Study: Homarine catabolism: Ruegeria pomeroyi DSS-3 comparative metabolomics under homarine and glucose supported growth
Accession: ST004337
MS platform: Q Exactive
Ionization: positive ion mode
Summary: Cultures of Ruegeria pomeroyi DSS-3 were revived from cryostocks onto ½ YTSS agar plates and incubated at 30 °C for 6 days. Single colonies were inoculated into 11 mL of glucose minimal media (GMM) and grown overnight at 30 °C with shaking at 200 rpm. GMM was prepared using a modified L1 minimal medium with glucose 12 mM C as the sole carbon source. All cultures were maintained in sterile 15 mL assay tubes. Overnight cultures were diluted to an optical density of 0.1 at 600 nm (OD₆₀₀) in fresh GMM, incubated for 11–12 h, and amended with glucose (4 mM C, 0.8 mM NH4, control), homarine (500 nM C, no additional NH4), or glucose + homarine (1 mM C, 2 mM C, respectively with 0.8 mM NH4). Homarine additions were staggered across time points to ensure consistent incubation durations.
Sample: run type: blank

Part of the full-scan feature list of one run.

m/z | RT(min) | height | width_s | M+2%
404.249 | 2.05 | 3.5e4 | 8 | -
249.225 | 2.05 | 2.7e4 | 8 | -
191.091 | 2.06 | 8.8e4 | 7 | -
148.089 | 2.06 | 3.2e4 | 8 | -
111.044 | 2.06 | 2.6e4 | 5 | -
149.060 | 2.06 | 2.4e4 | 10 | -
198.149 | 2.08 | 1.6e5 | 9 | -
133.086 | 2.08 | 1.4e5 | 4 | -
216.159 | 2.08 | 1.3e5 | 8 | -
226.128 | 2.08 | 6.4e4 | 7 | -
238.165 | 2.08 | 4.7e4 | 9 | -
135.102 | 2.08 | 4.2e4 | 7 | -
198.113 | 2.08 | 3.3e4 | 8 | -
342.176 | 2.08 | 3.3e4 | 7 | -
209.102 | 2.08 | 2.8e4 | 6 | -
269.100 | 2.09 | 5.3e4 | 8 | -
117.103 | 2.09 | 4.8e4 | 9 | -
152.128 | 2.09 | 4.8e4 | 5 | -
206.027 | 2.09 | 2.8e4 | 4 | -
157.084 | 2.09 | 2.8e4 | 4 | -
396.186 | 2.09 | 2.6e4 | 7 | -
162.128 | 2.09 | 2.5e4 | 7 | -
240.087 | 2.11 | 9.3e4 | 10 | -
199.040 | 2.11 | 8.3e4 | 6 | -
96.081 | 2.11 | 4.7e4 | 16 | -
402.233 | 2.11 | 3.9e4 | 6 | -
352.259 | 2.11 | 2.6e4 | 6 | -
296.141 | 2.11 | 2.2e4 | 10 | -
346.175 | 2.11 | 2.1e4 | 9 | -
240.181 | 2.12 | 1.1e5 | 5 | -
107.071 | 2.12 | 7.6e4 | 6 | -
136.022 | 2.12 | 3.8e4 | 45 | -
292.175 | 2.12 | 3.6e4 | 13 | -
143.118 | 2.12 | 3.4e4 | 6 | -
236.073 | 2.12 | 3.2e4 | 14 | -
463.230 | 2.12 | 2.4e4 | 5 | -
227.220 | 2.12 | 2.3e4 | 10 | -
124.076 | 2.14 | 1.2e5 | 12 | -
155.118 | 2.14 | 1.1e5 | 7 | -
174.113 | 2.14 | 9.3e4 | 5 | -
103.087 | 2.14 | 7.8e4 | 4 | -
89.071 | 2.14 | 7.7e4 | 5 | -
290.160 | 2.14 | 7.5e4 | 10 | -
229.107 | 2.14 | 7.4e4 | 9 | -
105.045 | 2.14 | 6.2e4 | 13 | -
117.066 | 2.14 | 6.1e4 | 4 | -
382.171 | 2.14 | 5.8e4 | 10 | -
111.092 | 2.14 | 5.7e4 | 8 | -
338.145 | 2.14 | 5.2e4 | 11 | -
384.358 | 2.14 | 4.8e4 | 23 | -
247.118 | 2.14 | 3.7e4 | 11 | -
360.223 | 2.14 | 3.6e4 | 6 | -
213.147 | 2.14 | 3.4e4 | 9 | -
299.197 | 2.14 | 3.3e4 | 7 | -
396.395 | 2.14 | 3.2e4 | 11 | -
141.102 | 2.14 | 3.1e4 | 16 | -
537.166 | 2.14 | 3.0e4 | 18 | -
211.097 | 2.14 | 3.0e4 | 12 | -
211.108 | 2.14 | 3.0e4 | 15 | -
280.165 | 2.14 | 2.9e4 | 8 | -
151.087 | 2.14 | 2.8e4 | 23 | -
115.088 | 2.14 | 2.8e4 | 7 | -
258.170 | 2.14 | 2.7e4 | 7 | -
127.062 | 2.14 | 2.7e4 | 12 | -
156.077 | 2.14 | 2.6e4 | 9 | -
101.035 | 2.14 | 2.6e4 | 22 | -
138.085 | 2.14 | 2.5e4 | 8 | -
254.180 | 2.14 | 2.5e4 | 4 | -
229.155 | 2.14 | 2.5e4 | 7 | -
196.170 | 2.14 | 2.4e4 | 7 | -
226.848 | 2.14 | 2.3e4 | 10 | -
76.076 | 2.14 | 1.9e4 | 7 | -
300.165 | 2.16 | 1.1e5 | 10 | -
181.127 | 2.16 | 9.3e4 | 7 | -
283.139 | 2.16 | 6.8e4 | 7 | -
232.154 | 2.16 | 5.1e4 | 13 | -
335.134 | 2.16 | 5.1e4 | 6 | -
266.139 | 2.16 | 4.8e4 | 6 | -
121.076 | 2.16 | 4.5e4 | 5 | -
164.101 | 2.16 | 3.7e4 | 9 | -
328.197 | 2.16 | 2.9e4 | 7 | -
194.102 | 2.16 | 2.7e4 | 6 | -
398.202 | 2.16 | 2.4e4 | 8 | -
139.075 | 2.16 | 2.0e4 | 7 | -
226.217 | 2.17 | 1.2e5 | 26 | -
109.076 | 2.17 | 9.0e4 | 9 | -
243.207 | 2.17 | 4.9e4 | 31 | -
85.040 | 2.17 | 4.3e4 | 11 | -
112.076 | 2.17 | 3.2e4 | 91 | -
277.095 | 2.17 | 2.7e4 | 9 | -
134.060 | 2.17 | 2.3e4 | 7 | -
87.092 | 2.17 | 2.1e4 | 7 | -
312.165 | 2.19 | 1.6e5 | 7 | -
289.089 | 2.19 | 1.6e5 | 6 | -
198.053 | 2.19 | 9.1e4 | 7 | -
133.076 | 2.19 | 4.7e4 | 25 | -
284.197 | 2.20 | 1.6e5 | 8 | -
204.123 | 2.20 | 6.4e4 | 9 | -
358.207 | 2.20 | 5.7e4 | 7 | -
148.025 | 2.20 | 5.1e4 | 7 | -
296.044 | 2.20 | 4.9e4 | 7 | -
245.139 | 2.20 | 4.6e4 | 7 | -
139.087 | 2.20 | 4.4e4 | 6 | -
315.158 | 2.20 | 4.2e4 | 10 | -
129.102 | 2.20 | 4.1e4 | 7 | -
342.202 | 2.20 | 3.7e4 | 23 | -
351.177 | 2.20 | 3.1e4 | 6 | -
306.181 | 2.20 | 2.7e4 | 17 | -
236.149 | 2.22 | 1.1e5 | 4 | -
252.144 | 2.22 | 1.0e5 | 5 | -
155.107 | 2.22 | 1.0e5 | 5 | -
105.055 | 2.22 | 1.0e5 | 4 | -
126.055 | 2.22 | 1.0e5 | 6 | -
281.123 | 2.22 | 8.8e4 | 4 | -
257.100 | 2.22 | 8.5e4 | 4 | -
316.197 | 2.22 | 8.4e4 | 7 | -
229.047 | 2.22 | 8.0e4 | 5 | -
184.133 | 2.22 | 7.7e4 | 6 | -
280.175 | 2.22 | 7.0e4 | 5 | -
235.118 | 2.22 | 6.9e4 | 4 | -
169.086 | 2.22 | 6.1e4 | 7 | -
222.053 | 2.22 | 6.0e4 | 5 | -
299.163 | 2.22 | 6.0e4 | 9 | -
203.139 | 2.22 | 5.3e4 | 9 | -
198.113 | 2.22 | 5.2e4 | 6 | -
187.097 | 2.22 | 5.0e4 | 7 | -
285.228 | 2.22 | 3.6e4 | 6 | -
203.091 | 2.22 | 3.6e4 | 7 | -
316.285 | 2.22 | 3.5e4 | 10 | -
340.161 | 2.22 | 3.2e4 | 7 | -
136.100 | 2.22 | 3.0e4 | 9 | -
184.097 | 2.22 | 2.9e4 | 28 | -
233.102 | 2.22 | 2.8e4 | 7 | -
165.091 | 2.22 | 2.7e4 | 9 | -
245.150 | 2.22 | 2.4e4 | 7 | -
201.435 | 2.22 | 2.2e4 | 5 | -
99.045 | 2.23 | 1.8e5 | 5 | -
173.081 | 2.23 | 1.6e5 | 5 | -
138.055 | 2.23 | 1.4e5 | 4 | -
152.071 | 2.23 | 1.2e5 | 4 | -
342.176 | 2.23 | 1.1e5 | 4 | -
196.154 | 2.23 | 9.9e4 | 3 | -
279.134 | 2.23 | 9.7e4 | 6 | -
166.086 | 2.23 | 9.2e4 | 5 | -
292.139 | 2.23 | 9.1e4 | 4 | -
328.162 | 2.23 | 8.5e4 | 5 | -
175.117 | 2.23 | 8.2e4 | 11 | -
87.045 | 2.23 | 7.5e4 | 5 | -
174.055 | 2.23 | 7.4e4 | 4 | -
228.123 | 2.23 | 7.1e4 | 4 | -
268.139 | 2.23 | 6.9e4 | 4 | -
156.102 | 2.23 | 6.9e4 | 36 | -
155.070 | 2.23 | 6.5e4 | 4 | -
286.150 | 2.23 | 6.4e4 | 6 | -
229.071 | 2.23 | 5.8e4 | 4 | -
185.117 | 2.23 | 5.7e4 | 7 | -
145.097 | 2.23 | 5.2e4 | 11 | -
218.139 | 2.23 | 4.9e4 | 6 | -
142.086 | 2.23 | 4.6e4 | 14 | -
90.056 | 2.23 | 4.6e4 | 7 | -
254.160 | 2.23 | 4.6e4 | 5 | -
254.124 | 2.23 | 4.5e4 | 4 | -
250.129 | 2.23 | 4.4e4 | 9 | -
116.017 | 2.23 | 4.2e4 | 4 | -
176.120 | 2.23 | 4.1e4 | 14 | -
326.145 | 2.23 | 3.8e4 | 6 | -
280.139 | 2.23 | 3.8e4 | 7 | -
182.081 | 2.23 | 3.4e4 | 7 | -
160.097 | 2.23 | 3.2e4 | 13 | -
329.280 | 2.23 | 3.1e4 | 32 | -
218.102 | 2.23 | 3.1e4 | 5 | -
98.097 | 2.23 | 2.8e4 | 21 | -
95.050 | 2.23 | 2.8e4 | 7 | -
222.113 | 2.23 | 2.7e4 | 14 | -
302.196 | 2.23 | 2.7e4 | 8 | -
241.105 | 2.23 | 2.7e4 | 9 | -
164.071 | 2.23 | 2.6e4 | 8 | -
128.071 | 2.23 | 2.5e4 | 52 | -
260.186 | 2.23 | 2.5e4 | 8 | -
86.097 | 2.23 | 2.4e4 | 22 | -
137.071 | 2.23 | 2.3e4 | 9 | -
125.096 | 2.23 | 2.3e4 | 13 | -
220.118 | 2.23 | 2.1e4 | 12 | -
192.096 | 2.25 | 1.6e5 | 6 | -
188.128 | 2.25 | 1.5e5 | 4 | -
315.191 | 2.25 | 1.3e5 | 6 | -
450.249 | 2.25 | 1.1e5 | 6 | -
150.076 | 2.25 | 9.4e4 | 4 | -
88.040 | 2.25 | 8.5e4 | 6 | -
186.113 | 2.25 | 8.1e4 | 6 | -
270.155 | 2.25 | 8.0e4 | 4 | -
359.243 | 2.25 | 7.5e4 | 6 | -
253.128 | 2.25 | 7.3e4 | 4 | -
172.097 | 2.25 | 6.1e4 | 10 | -
315.301 | 2.25 | 5.6e4 | 38 | -
206.139 | 2.25 | 5.3e4 | 7 | -
313.177 | 2.25 | 4.8e4 | 9 | -
227.139 | 2.25 | 4.3e4 | 7 | -
98.061 | 2.25 | 4.0e4 | 20 | -
216.123 | 2.25 | 4.0e4 | 15 | -
